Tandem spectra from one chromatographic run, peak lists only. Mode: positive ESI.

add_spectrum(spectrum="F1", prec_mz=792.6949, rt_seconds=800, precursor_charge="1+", peak_mz=[792.6951,511.4208,513.4373,216.9239,303.3361,238.2158,520.6591,200.8048,506.0526,80.9482,197.0674], relInt=[100,25,22,13,12,8,7,6,6,6,5])

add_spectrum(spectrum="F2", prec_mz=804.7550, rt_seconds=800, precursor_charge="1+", peak_mz=[186.1487,168.1382,74.0969,357.1476,389.4579,159.8420,612.7007], relInt=[100,63,13,11,7,7,6])

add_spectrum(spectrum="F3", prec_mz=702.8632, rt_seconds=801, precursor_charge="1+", peak_mz=[226.9514,90.9771,158.9640,371.1626,303.3196,294.9421,362.9234,345.0575,517.1159,85.9778], relInt=[100,70,60,18,8,4,3,3,3,3])

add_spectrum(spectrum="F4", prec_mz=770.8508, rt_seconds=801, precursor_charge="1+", peak_mz=[226.9514,158.9642,90.9772,210.1853,371.1617,227.2102,226.9278,362.9266,157.1324,132.0065], relInt=[100,65,65,59,26,14,8,7,5,5])

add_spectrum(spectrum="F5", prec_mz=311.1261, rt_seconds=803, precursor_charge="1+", peak_mz=[142.9387,311.1262,303.3284,125.8467,57.9201], relInt=[100,49,4,3,3])

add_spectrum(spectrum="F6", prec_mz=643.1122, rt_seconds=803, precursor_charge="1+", peak_mz=[371.1629,217.0950,439.1499,90.9771,303.3402,158.9642,74.0970,445.9952,55.0706,210.8365,276.9263,338.0551,163.1109], relInt=[100,28,11,9,5,4,3,3,3,3,3,3,3])

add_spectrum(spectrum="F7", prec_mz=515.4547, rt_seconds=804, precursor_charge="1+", peak_mz=[515.4548,311.1261,218.0362,142.9385,90.9768,218.0620,303.3480,74.0970,188.8796,303.3130,464.4614], relInt=[100,25,11,6,5,5,4,3,3,3,2])

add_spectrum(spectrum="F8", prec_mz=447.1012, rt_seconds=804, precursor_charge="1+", peak_mz=[311.1257,142.9386,90.9770,74.0967,106.9515,51.0777], relInt=[100,31,8,7,7,5])

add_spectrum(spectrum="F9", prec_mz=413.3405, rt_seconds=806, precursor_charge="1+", peak_mz=[74.0970,372.1655,82.9454,80.9485,90.9769,57.0706,285.8563], relInt=[100,11,8,8,7,6,2])

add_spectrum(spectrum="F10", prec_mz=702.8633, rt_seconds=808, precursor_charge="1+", peak_mz=[226.9515,90.9772,158.9641,371.1617,362.9255,303.3427,357.1460,108.0075,292.7226,451.5478,661.7161,179.1221], relInt=[100,68,57,12,6,6,4,4,4,4,4,3])

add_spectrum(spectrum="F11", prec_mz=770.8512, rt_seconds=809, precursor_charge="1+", peak_mz=[226.9514,90.9772,158.9641,371.1621,210.1853,362.9251,303.3312,294.9377,229.2192,221.9104,104.1230], relInt=[100,58,52,27,18,11,9,7,6,5,5])

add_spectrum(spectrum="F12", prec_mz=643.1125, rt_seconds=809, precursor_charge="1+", peak_mz=[371.1628,439.1502,90.9769,303.3403,158.9643,313.1249,311.1245,249.7819,334.6658,148.0665,64.0943], relInt=[100,15,11,11,5,5,5,4,3,3,3])

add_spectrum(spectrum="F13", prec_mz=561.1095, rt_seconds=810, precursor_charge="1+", peak_mz=[357.1467,217.0876,217.1140,425.1296,303.3447,543.5898,303.3107,199.1272,67.0609,416.3993,90.9769], relInt=[100,23,16,9,7,5,5,4,4,4,4])

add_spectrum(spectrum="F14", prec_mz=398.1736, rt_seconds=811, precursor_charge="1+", peak_mz=[357.1470,217.2352,217.2620,303.3456,303.3109,398.1731,92.9003,161.1138,382.0890], relInt=[100,26,22,9,6,6,5,5,5])

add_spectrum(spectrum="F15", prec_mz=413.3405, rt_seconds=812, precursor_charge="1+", peak_mz=[74.0970,372.1677,80.9485,82.9454,57.0706,90.9771,303.3258,218.7624,216.9219], relInt=[100,11,9,8,6,6,3,2,2])

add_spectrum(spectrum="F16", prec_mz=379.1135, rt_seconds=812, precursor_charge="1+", peak_mz=[311.1260,142.9386,217.2653,90.9771,311.1667,352.1497,303.3113,362.1156,95.9158], relInt=[100,62,25,6,5,3,3,3,3])

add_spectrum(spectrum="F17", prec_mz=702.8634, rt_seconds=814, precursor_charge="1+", peak_mz=[226.9515,90.9771,158.9641,371.1643,362.9296,226.9275,129.9878,357.1443,66.0554,89.0601,266.7753,187.7997,50.9514], relInt=[100,69,62,17,7,6,5,4,4,4,4,3,3])

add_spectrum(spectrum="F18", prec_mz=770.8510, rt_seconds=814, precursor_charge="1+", peak_mz=[226.9516,90.9772,158.9639,218.0753,371.1630,210.1852,362.9236,749.0071,151.8137], relInt=[100,71,62,34,30,26,15,6,5])

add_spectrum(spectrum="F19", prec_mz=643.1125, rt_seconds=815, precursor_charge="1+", peak_mz=[371.1628,439.1498,90.9770,220.8937,371.2177,311.1250,158.9644,143.8179,76.9108,303.3401,55.9690,66.8866], relInt=[100,14,10,9,4,4,4,3,3,3,3,3])

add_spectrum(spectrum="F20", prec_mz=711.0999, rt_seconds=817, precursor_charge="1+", peak_mz=[371.1624,439.1492,90.9768,311.1235,120.0054,529.0113], relInt=[100,23,11,8,3,3])

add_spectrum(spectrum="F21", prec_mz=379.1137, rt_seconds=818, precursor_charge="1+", peak_mz=[311.1262,142.9387,218.9646,218.9391,90.9770,303.3344,352.1517,84.0625,188.8573,286.6969,163.9307], relInt=[100,54,11,7,7,5,5,4,3,3,3])

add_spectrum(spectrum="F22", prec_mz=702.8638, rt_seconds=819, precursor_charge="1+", peak_mz=[226.9514,90.9771,158.9641,371.1617,362.9264,156.1757,225.1941,373.1660,80.9478,54.0547], relInt=[100,75,67,12,7,5,5,4,4,3])

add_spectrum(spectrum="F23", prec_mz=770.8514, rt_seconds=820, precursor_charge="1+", peak_mz=[226.9514,90.9772,158.9643,371.1616,218.0382,210.1861,218.0642,362.9258,303.3185,129.9880,625.2432,55.0076,653.8151,321.3405], relInt=[100,56,51,22,19,9,9,8,6,4,4,4,4,4])

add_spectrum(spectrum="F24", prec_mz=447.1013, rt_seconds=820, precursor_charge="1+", peak_mz=[311.1262,142.9385,218.0707,90.9773,303.3341,50.8989,113.9803], relInt=[100,36,26,10,7,5,5])

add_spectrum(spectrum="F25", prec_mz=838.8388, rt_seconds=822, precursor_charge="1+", peak_mz=[226.9517,158.9641,90.9773,362.9250,371.1620,303.3258,430.9134,378.3951,101.8993,143.1818,203.0843,643.3214], relInt=[100,57,42,19,14,13,6,6,5,5,5,5])

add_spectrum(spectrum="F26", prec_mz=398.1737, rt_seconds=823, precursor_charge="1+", peak_mz=[357.1472,357.1018,303.3227,74.0969,138.0817,368.7616,358.8094,61.0820], relInt=[100,10,7,6,6,6,6,5])

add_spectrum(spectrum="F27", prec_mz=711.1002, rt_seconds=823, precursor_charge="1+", peak_mz=[371.1628,439.1510,90.9771,412.1875,303.3342,251.0515,304.7758,521.7155,548.2039,696.7438,473.0817], relInt=[100,22,8,7,4,4,4,3,3,3,3])

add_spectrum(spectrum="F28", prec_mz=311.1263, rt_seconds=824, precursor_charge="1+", peak_mz=[142.9386,311.1260,218.2555,218.2302,202.9447,64.9780], relInt=[100,47,12,5,2,2])

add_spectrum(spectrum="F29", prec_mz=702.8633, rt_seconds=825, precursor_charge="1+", peak_mz=[226.9515,90.9772,158.9640,371.1628,362.9242,156.1739,355.1524,129.9874,225.2038,300.9911,551.8522], relInt=[100,65,62,14,9,7,6,5,4,4,3])

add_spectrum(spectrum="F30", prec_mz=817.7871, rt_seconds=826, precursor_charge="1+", peak_mz=[182.1541,199.1805,463.4262,446.4011,371.1608,74.0971,303.3201], relInt=[100,47,11,9,4,3,2])

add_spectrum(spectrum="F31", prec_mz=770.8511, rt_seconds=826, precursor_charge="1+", peak_mz=[226.9516,90.9770,158.9639,218.0618,371.1646,218.0880,362.9258,210.1845,65.9057,326.7738,439.1480,536.7469,61.9359,216.9214,56.0356], relInt=[100,67,51,20,19,12,11,6,5,5,5,4,4,4,4])

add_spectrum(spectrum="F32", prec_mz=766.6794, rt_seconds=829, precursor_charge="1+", peak_mz=[766.6800,485.4073,303.3496,148.1120,303.3068,358.1515,333.8231,339.2017,721.2635,597.8036,735.8432], relInt=[100,65,11,10,7,7,5,4,4,4,4])

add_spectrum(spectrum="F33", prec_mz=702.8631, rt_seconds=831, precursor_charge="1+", peak_mz=[226.9515,90.9772,158.9641,371.1612,156.1749,223.8698,362.9250,355.1530,537.7814,117.8580], relInt=[100,76,68,17,7,4,4,3,3,3])

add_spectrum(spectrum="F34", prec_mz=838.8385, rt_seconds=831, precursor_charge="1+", peak_mz=[226.9513,158.9639,90.9770,362.9237,371.1663,371.2174,143.8392,303.3418,281.2533,100.1037,268.8566,548.4286], relInt=[100,50,48,18,12,6,6,6,6,5,5,5])

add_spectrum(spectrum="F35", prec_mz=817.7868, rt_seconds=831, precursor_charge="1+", peak_mz=[182.1541,199.1806,463.4264,446.3990,371.1616,74.0968,303.3214,378.9738,403.2324], relInt=[100,42,9,7,6,3,3,2,2])

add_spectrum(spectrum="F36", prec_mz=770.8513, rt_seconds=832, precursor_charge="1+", peak_mz=[226.9514,90.9771,158.9639,371.1628,218.0617,218.0876,362.9262,303.3261,373.1611,115.9771,87.9940], relInt=[100,62,51,24,12,11,9,6,4,4,3])

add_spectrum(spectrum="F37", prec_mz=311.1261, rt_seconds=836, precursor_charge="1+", peak_mz=[142.9387,311.1261,223.8755,159.2085,260.1762,127.8356,128.9809], relInt=[100,62,11,5,5,4,4])

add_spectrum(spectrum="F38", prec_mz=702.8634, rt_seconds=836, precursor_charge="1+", peak_mz=[90.9771,226.9515,158.9641,371.1619,218.2468,80.9484,156.1741,362.9285,129.9878,216.9224,82.0922,314.9548,114.9121,165.1518,74.0348,213.8163,58.9272], relInt=[100,93,72,15,13,6,5,5,4,4,3,3,2,2,2,2,2])

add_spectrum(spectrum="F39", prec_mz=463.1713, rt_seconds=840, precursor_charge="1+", peak_mz=[417.1394,435.1499,397.1133,440.1548,395.0979,399.1295,377.0856,422.1442,458.1647,240.9612,341.0503,379.0997,381.1243,264.8719,105.0701,369.0811,176.9989,131.0860,223.2220,254.9758,375.0792,420.1259], relInt=[100,58,58,35,23,19,9,8,7,6,6,5,5,5,5,5,5,4,4,4,4,4])

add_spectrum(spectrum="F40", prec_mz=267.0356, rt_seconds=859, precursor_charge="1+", peak_mz=[73.0474,91.0577,219.8763,67.9354,51.9406,203.8799,229.0002,252.9828,172.1351,59.0912,224.9360,57.0529], relInt=[100,77,60,56,48,46,35,28,25,25,24,23])

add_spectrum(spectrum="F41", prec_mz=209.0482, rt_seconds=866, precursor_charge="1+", peak_mz=[209.0477,203.9384,125.0824,207.0326,155.9745,113.9636,72.9377,73.0473,91.0582,131.9746,167.0550,68.0493,116.9716,198.8035,187.8573], relInt=[100,24,24,20,17,15,14,13,12,11,10,10,9,9,9])

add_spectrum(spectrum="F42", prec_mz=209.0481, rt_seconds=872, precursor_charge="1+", peak_mz=[209.0469,207.0325,203.9379,117.9593,125.0825,73.0471,192.9818,57.0705,91.0581,63.9215,70.9587], relInt=[100,29,26,16,13,13,13,11,9,9,9])

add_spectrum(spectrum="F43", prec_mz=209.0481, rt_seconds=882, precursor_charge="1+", peak_mz=[209.0472,203.9385,117.9598,207.0334,155.9749,203.8809,167.0558,118.9680,91.0576,185.9289,73.0473,121.1011,169.1799,59.0531,57.0705], relInt=[100,39,33,28,23,18,13,13,13,12,12,11,11,10,9])

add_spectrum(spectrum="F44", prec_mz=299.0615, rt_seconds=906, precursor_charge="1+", peak_mz=[285.0294,299.0617,268.9962,73.0474,91.0578], relInt=[100,97,44,24,22])

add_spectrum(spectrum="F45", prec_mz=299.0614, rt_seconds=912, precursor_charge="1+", peak_mz=[299.0620,285.0291,268.9969,91.0575,283.0295,73.0473,106.0743,197.1890,251.0642,68.9196,69.9984,91.0915], relInt=[100,77,23,21,19,14,13,13,12,12,12,11])

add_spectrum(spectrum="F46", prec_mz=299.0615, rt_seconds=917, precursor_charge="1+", peak_mz=[299.0625,285.0295,219.9068,268.9966,73.0474,292.0215,281.8033,227.0436,190.2094], relInt=[100,60,32,27,20,14,14,13,13])

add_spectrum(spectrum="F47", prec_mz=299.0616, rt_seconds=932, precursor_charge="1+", peak_mz=[299.0625,285.0266,219.8832,219.9084,268.9959,283.0281,92.0614,91.0578,73.0477], relInt=[100,92,70,31,28,25,21,21,20])

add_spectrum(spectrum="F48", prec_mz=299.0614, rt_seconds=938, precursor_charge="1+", peak_mz=[299.0613,285.0296,219.9008,268.9964,196.1873,158.8673,91.0575,115.0740,217.2405,120.9295,202.0107], relInt=[100,84,46,42,19,18,17,16,15,15,14])

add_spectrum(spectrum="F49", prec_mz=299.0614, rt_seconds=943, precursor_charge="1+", peak_mz=[285.0281,299.0616,268.9960,225.0714,91.0576,73.0472,144.9111,296.9598,153.0120,127.9257,255.0831], relInt=[100,95,51,32,26,24,22,19,18,16,16])

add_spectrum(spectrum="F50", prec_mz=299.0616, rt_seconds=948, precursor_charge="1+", peak_mz=[299.0618,285.0283,268.9960,225.0565,91.0576,267.7796,195.9035,158.1805,267.0200], relInt=[100,92,36,25,20,19,18,16,16])

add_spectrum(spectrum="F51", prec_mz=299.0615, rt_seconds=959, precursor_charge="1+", peak_mz=[299.0616,285.0288,268.9949,221.0304,221.0492,268.8240,73.0472,142.9208,53.9137], relInt=[100,89,41,25,25,19,18,16,16])

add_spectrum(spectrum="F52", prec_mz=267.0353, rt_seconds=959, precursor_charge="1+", peak_mz=[73.0474,91.0578,229.0012,252.9821,265.0203,227.0224,267.0329,247.0110,225.0707,157.8530,88.0656], relInt=[100,98,40,27,26,23,21,15,14,11,10])

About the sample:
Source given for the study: environmental samples
MS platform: Q Exactive
Material: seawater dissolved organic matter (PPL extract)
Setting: shipboard incubation experiment
Method: LC-MS/MS positive mode, Q Exactive
Title: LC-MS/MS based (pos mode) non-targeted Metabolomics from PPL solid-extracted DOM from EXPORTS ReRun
